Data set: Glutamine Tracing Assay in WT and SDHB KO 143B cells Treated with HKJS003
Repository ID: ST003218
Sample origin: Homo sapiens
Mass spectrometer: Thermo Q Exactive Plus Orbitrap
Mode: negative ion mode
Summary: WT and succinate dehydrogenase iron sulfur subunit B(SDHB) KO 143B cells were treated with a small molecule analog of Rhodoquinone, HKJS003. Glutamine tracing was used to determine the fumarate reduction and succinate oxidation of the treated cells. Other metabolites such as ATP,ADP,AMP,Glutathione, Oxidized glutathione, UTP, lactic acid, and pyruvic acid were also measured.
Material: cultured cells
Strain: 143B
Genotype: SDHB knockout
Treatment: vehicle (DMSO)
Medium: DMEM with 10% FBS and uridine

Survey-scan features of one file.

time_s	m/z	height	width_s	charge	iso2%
492	118.040	1.2e6	21	-	-
492	148.051	1.1e6	18	-	-
492	163.062	1.1e6	18	-	-
492	92.024	1.1e6	10	-	-
492	120.056	1.1e6	20	-	-
492	171.067	1.0e6	23	1	-
492	159.067	9.0e5	18	-	-
492	105.045	7.7e5	25	-	-
492	90.008	6.8e5	10	-	-
492	172.062	6.1e5	21	-	-
492	123.055	5.9e5	44	-	-
492	147.067	5.8e5	13	-	-
492	162.066	5.5e5	14	-	-
492	124.001	5.1e5	7	-	-
492	177.077	5.0e5	21	-	-
492	110.035	4.9e5	10	-	-
493	131.035	1.9e6	16	-	-
493	79.956	1.6e6	7	-	-
493	152.065	1.5e6	8	-	-
493	121.051	1.1e6	21	-	-
493	439.141	8.8e5	7	1	7
493	108.019	6.3e5	16	-	-
493	124.051	6.1e5	18	-	-
493	189.077	5.6e5	18	-	-
493	152.063	5.4e5	18	-	-
493	198.078	5.1e5	18	-	-
495	224.081	5.8e5	10	-	-
495	152.132	5.7e5	10	-	-
495	223.083	7.3e5	11	1	-
496	124.006	8.7e7	13	1	4
496	130.086	2.1e6	37	-	-
496	116.050	8.3e5	14	-	-
496	127.050	8.1e5	11	-	-
496	150.065	7.9e5	17	-	-
496	218.067	6.2e5	11	-	-
496	168.042	5.7e5	13	-	-
496	89.055	4.4e5	14	-	-
496	436.113	4.8e5	13	-	-
497	152.072	2.8e8	14	1	1
497	134.061	2.0e7	11	-	-
497	151.069	1.2e7	14	-	-
497	145.061	1.0e7	14	1	-
497	151.075	3.6e6	14	-	-
497	107.078	1.3e6	13	-	-
497	174.054	1.2e6	20	-	-
497	132.045	1.0e6	10	-	-
497	305.153	9.2e5	12	-	-
497	133.058	8.7e5	11	-	-
497	125.006	7.0e5	11	-	-
499	106.040	1.2e7	6	-	-
499	109.040	2.5e6	11	-	-
499	157.051	1.4e6	20	-	-
499	91.029	1.3e6	11	-	-
499	130.040	1.3e6	20	-	-
499	136.051	9.6e5	11	-	-
499	249.022	9.4e5	10	1	-
499	186.078	9.1e5	18	-	-
499	121.040	8.3e5	16	-	-
499	133.045	7.6e5	13	-	-
499	133.039	6.1e5	14	-	-
499	187.062	5.3e5	20	-	-
499	93.033	5.1e5	72	-	-
499	87.039	4.4e5	16	-	-
499	216.089	4.4e5	17	-	-
499	662.103	3.4e6	13	1	6
499	540.055	3.4e6	13	1	4
500	134.048	1.5e7	16	-	-
500	152.079	1.5e6	11	-	-
502	327.135	1.5e6	19	-	-
502	271.004	8.4e5	16	1	-
502	299.070	8.0e5	18	-	-
503	89.023	3.1e6	18	-	-
503	130.086	2.2e6	23	-	-
503	83.024	1.3e6	7	-	-
503	115.039	7.7e5	62	-	-
503	82.028	5.8e5	7	-	-
503	136.056	4.5e5	10	-	-
505	231.062	2.8e6	11	1	8
505	192.069	1.7e6	11	-	-
505	144.066	8.4e5	10	1	-
505	170.045	6.9e5	13	-	-
505	176.059	6.0e5	11	-	-
505	302.100	4.7e5	12	1	4
506	193.073	3.3e7	11	1	2
506	194.070	2.5e7	11	1	1
506	188.056	2.5e7	11	1	6
506	189.053	9.2e6	11	1	10
506	191.066	5.8e6	13	-	-
506	192.063	4.3e6	11	-	-
506	133.051	1.9e6	13	-	-
506	175.062	1.1e6	16	-	-
506	88.039	9.3e5	18	-	-
506	148.079	9.0e5	13	-	-
506	149.076	6.9e5	11	-	-
506	129.031	5.0e5	10	-	-
510	74.023	5.1e5	4	-	-
512	261.073	1.4e6	10	1	14
513	104.034	1.3e6	6	-	-
515	151.055	6.6e5	6	-	-
517	106.040	4.5e6	11	-	-
517	104.034	2.9e6	6	-	-
517	103.052	6.7e5	6	-	-
518	306.077	3.8e7	13	1	3
518	311.094	3.1e7	13	-	-
518	312.090	2.1e7	13	1	5
518	310.084	3.2e6	13	-	-
518	313.088	1.6e6	13	1	4
518	272.089	5.4e5	13	1	-
519	307.074	8.0e6	13	-	-
519	309.087	5.4e6	13	1	-
519	107.065	3.9e6	6	-	-
519	105.065	1.5e6	6	-	-
520	150.058	4.2e6	7	-	-
520	151.056	3.1e6	6	-	-
520	149.049	2.7e6	7	-	-
520	89.023	2.4e6	6	-	-
520	147.067	5.3e5	10	-	-
520	90.008	5.1e5	6	-	-
522	107.035	4.8e6	7	-	-
522	148.052	4.6e6	7	-	-
522	104.034	3.5e6	7	-	-
522	102.055	3.3e6	7	-	-
522	130.050	2.7e6	16	-	-
522	132.056	2.3e6	7	-	-
522	145.051	2.1e6	7	-	-
522	109.040	1.8e6	10	1	-
522	118.040	1.3e6	6	-	-
522	131.035	1.2e6	7	-	-
522	83.024	1.2e6	10	-	-
522	122.035	1.0e6	4	-	-
522	171.067	9.2e5	6	-	-
522	91.029	8.9e5	8	-	-
522	121.051	8.7e5	7	-	-
522	157.051	8.3e5	6	-	-
522	133.060	7.6e5	6	-	-
522	120.056	7.5e5	7	-	-
522	163.062	7.3e5	6	-	-
522	186.078	6.2e5	7	-	-
522	159.067	6.1e5	7	-	-
522	136.051	5.8e5	7	-	-
522	92.024	5.6e5	8	-	-
522	134.057	5.0e5	7	-	-
523	74.023	3.8e6	11	1	-
523	129.031	3.1e6	7	1	-
523	136.042	4.3e5	6	-	-
524	151.062	1.1e8	11	1	1
524	152.059	8.3e7	11	-	-
524	146.045	3.4e7	11	1	11
524	147.042	2.3e7	11	1	16
524	149.055	2.2e7	11	-	-
524	150.052	1.5e7	11	-	-
524	133.051	1.4e7	11	1	-
524	106.068	1.1e7	11	-	-
524	107.065	8.3e6	7	-	-
524	214.048	7.6e6	11	1	-
524	128.034	5.9e6	14	1	8
524	131.044	2.7e6	16	-	-
524	132.041	2.2e6	10	-	-
524	103.052	2.2e6	13	-	-
524	105.065	2.1e6	10	-	-
524	106.062	1.6e6	14	-	-
524	104.062	7.0e5	11	-	-
524	103.058	5.8e5	11	-	-
526	174.040	4.4e7	13	1	11
526	178.053	1.5e7	13	1	7
526	175.037	1.1e7	13	1	29
526	179.050	9.8e6	13	1	8
526	177.050	2.9e6	13	-	-
526	89.023	2.3e6	11	-	-
526	178.048	2.1e6	13	-	-
526	88.039	1.5e6	10	-	-
526	154.063	6.4e5	10	-	-
526	131.038	4.4e5	13	-	-
527	132.048	6.4e5	10	-	-
527	80.964	5.5e5	26	-	-
527	105.059	4.7e5	13	-	-
529	78.958	8.0e6	10	-	-
529	107.035	5.7e6	10	-	-
529	132.056	2.7e6	10	-	-
529	109.040	2.5e6	4	-	-
529	83.024	1.9e6	6	-	-
529	136.036	9.6e5	6	-	-
529	136.050	8.2e5	6	-	-
529	114.019	8.0e5	17	-	-
529	334.129	6.0e5	8	-	-
529	98.023	5.9e5	21	-	-
529	335.126	4.9e5	7	1	-
529	198.078	4.4e5	10	-	-
530	132.041	1.4e6	6	-	-
530	91.049	1.3e6	7	-	-
531	96.968	1.5e7	10	-	-
531	157.122	2.6e6	75	-	-
531	131.082	2.4e6	13	-	-
531	92.046	1.2e6	7	-	-
533	106.040	1.2e7	10	-	-
533	109.040	3.1e6	6	-	-
533	174.088	2.0e6	13	1	-
533	91.029	1.2e6	10	-	-
533	92.024	1.0e6	9	-	-
533	300.049	5.4e5	16	1	-
